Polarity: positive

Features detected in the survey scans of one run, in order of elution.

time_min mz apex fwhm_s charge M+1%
3.27 141.961 3.9e1 10 - -
3.29 342.206 2.1e1 4 2 23
3.31 128.952 3.9e1 30 - -
3.32 277.119 5.3e1 4 - -
3.36 209.151 3.7e1 3 - -
3.36 130.008 1.5e1 7 - -
3.38 145.083 1.6e1 3 - -
3.38 111.981 1.2e1 4 - -
3.39 128.949 3.4e1 9 - -
3.39 157.999 2.6e1 7 - -
3.39 389.241 2.5e1 5 - -
3.39 743.188 1.8e1 5 - -
3.41 295.164 1.6e1 4 - -
3.42 556.217 1.4e1 3 - -
3.42 102.012 1.3e1 12 - -
3.42 307.096 1.3e1 5 - -
3.43 113.964 5.5e1 40 - -
3.43 147.046 2.3e1 4 - -
3.44 449.166 2.6e1 3 - -
3.45 130.966 4.3e1 14 - -
3.46 116.070 1.3e1 11 - -
3.47 111.018 2.4e1 24 - -
3.48 787.210 6.5e1 2 - -
3.50 374.224 4.5e1 3 - -
3.50 583.164 3.4e1 2 - -
3.50 112.959 1.5e1 7 - -
3.52 612.162 6.7e1 3 - -
3.53 130.007 1.5e1 8 - -
3.53 114.970 1.3e1 3 - -
3.53 141.960 4.4e1 10 - -
3.53 186.959 2.9e1 6 - -
3.53 158.003 2.6e1 11 - -
3.55 163.096 5.7e1 3 - -
3.56 117.090 7.1e1 3 - -
3.56 363.099 5.3e1 3 - -
3.57 744.194 1.6e1 3 - -
3.59 436.175 4.6e1 10 - -
3.61 607.595 5.9e1 3 - -
3.61 1216.180 3.7e1 3 - -
3.61 609.593 1.6e1 4 - -
